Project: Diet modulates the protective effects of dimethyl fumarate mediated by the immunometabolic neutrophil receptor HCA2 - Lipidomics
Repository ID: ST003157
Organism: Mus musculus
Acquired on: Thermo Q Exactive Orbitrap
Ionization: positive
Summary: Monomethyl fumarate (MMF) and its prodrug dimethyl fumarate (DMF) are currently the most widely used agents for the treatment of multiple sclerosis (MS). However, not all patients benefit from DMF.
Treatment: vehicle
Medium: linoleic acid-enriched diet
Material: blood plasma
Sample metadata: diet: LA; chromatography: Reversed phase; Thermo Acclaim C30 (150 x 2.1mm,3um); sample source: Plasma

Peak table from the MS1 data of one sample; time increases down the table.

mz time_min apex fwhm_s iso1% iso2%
786.461 11.09 6.7e6 23 - -
577.517 11.09 5.5e6 23 39 -
2368.779 11.09 5.1e6 35 206 -
393.043 11.09 4.9e6 16 51 -
393.294 11.09 4.5e6 16 - -
2460.761 11.09 4.3e6 13 154 -
269.918 11.09 1.9e6 16 - -
261.973 11.09 1.5e6 14 - -
2752.085 11.15 1.1e7 14 83 28
1504.127 11.15 1.1e7 17 107 47
2751.592 11.15 1.1e7 14 125 68
1572.409 11.15 1.0e7 16 101 -
2762.584 11.15 7.8e6 14 99 81
2763.081 11.15 6.9e6 14 106 -
1572.366 11.15 6.2e6 20 101 -
786.015 11.15 2.9e6 17 190 -
262.085 11.15 2.6e6 14 - -
262.196 11.15 2.2e6 14 - -
269.847 11.15 2.0e6 16 - -
1543.149 11.15 1.7e6 20 - -
269.912 11.15 1.3e6 14 - -
1975.977 11.21 8.2e6 16 176 -
1599.648 11.21 4.2e6 9 52 -
2774.572 11.21 4.0e6 14 - -
2379.769 11.26 1.1e7 23 166 -
1583.185 11.26 9.1e6 23 129 -
1190.394 11.26 5.7e6 23 147 -
1986.965 11.26 5.6e6 23 248 -
1530.141 11.26 5.4e6 17 87 -
786.851 11.26 3.5e6 13 - -
1984.968 11.26 3.0e6 20 - -
1545.164 11.26 2.3e6 13 - -
2388.745 11.26 2.1e6 17 - -
1594.675 11.31 9.3e6 20 88 41
1560.196 11.31 6.9e6 13 81 -
2372.767 11.31 6.9e6 20 - -
818.602 11.31 5.9e6 30 - -
1585.656 11.31 4.3e6 14 87 -
1979.975 11.31 3.7e6 23 - -
1580.150 11.31 3.1e6 14 - -
2021.958 11.31 1.6e6 14 - -
1606.682 11.31 1.5e6 17 206 -
2386.736 11.31 1.4e6 23 - -
882.605 11.37 1.3e7 17 46 17
1651.171 11.37 9.1e6 14 96 47
1576.128 11.37 8.0e6 11 124 89
1201.381 11.37 7.2e6 23 160 -
865.583 11.37 4.5e6 14 - -
790.532 11.37 3.7e6 11 - -
1673.153 11.37 3.1e6 14 115 -
1568.163 11.43 3.7e6 20 88 -
810.659 11.43 2.5e6 13 - -
1214.384 11.43 1.9e6 13 108 -
1629.171 11.43 1.7e6 20 - -
794.609 11.43 9.7e5 17 - -
1616.163 11.43 9.5e5 13 - -
876.569 11.49 1.3e7 13 50 -
782.571 11.49 7.4e6 21 48 -
832.581 11.49 5.9e6 17 50 -
824.558 11.49 3.5e6 20 50 -
1618.174 11.49 3.2e6 35 103 -
1628.669 11.49 1.8e6 14 - -
772.583 11.49 1.5e6 44 - -
806.564 11.49 1.4e6 17 - -
824.614 11.54 1.7e7 19 57 18
718.574 11.54 1.7e7 13 41 -
748.586 11.54 1.1e7 16 51 13
745.623 11.54 3.7e6 16 42 -
770.606 11.59 1.8e7 16 41 -
1644.190 11.59 1.4e7 9 102 -
1530.146 11.59 9.8e6 12 94 43
1620.192 11.59 7.8e6 44 104 -
1633.204 11.59 4.9e6 26 - -
926.587 11.59 3.1e6 40 - -
1227.395 11.59 2.8e6 40 - -
1239.393 11.59 2.2e6 27 - -
1606.184 11.59 1.9e6 21 - -
874.572 11.59 1.8e6 23 - -
1623.674 11.59 1.6e6 21 111 -
1621.697 11.59 1.1e6 27 - -
837.702 11.65 5.5e6 14 - -
1603.145 11.65 3.9e6 9 - -
766.536 11.65 3.9e6 17 - -
2456.799 11.65 2.8e6 14 145 -
2033.504 11.65 2.7e6 18 101 -
2063.502 11.65 2.5e6 18 184 -
2422.779 11.65 2.3e6 14 - -
837.512 11.65 2.2e6 14 - -
2431.790 11.65 1.8e6 20 80 -
2026.982 11.65 1.3e6 23 - -
2013.491 11.65 1.0e6 30 - -
1601.691 11.65 1.0e6 30 - -
1670.207 11.69 1.8e7 23 114 -
1610.210 11.69 1.5e7 20 79 55
836.551 11.69 9.0e6 14 63 -
2484.821 11.69 4.7e6 11 - -
2043.020 11.69 4.6e6 11 58 -
2459.307 11.69 4.6e6 20 151 -
2470.309 11.69 4.5e6 14 150 -
2483.316 11.69 4.5e6 11 155 -
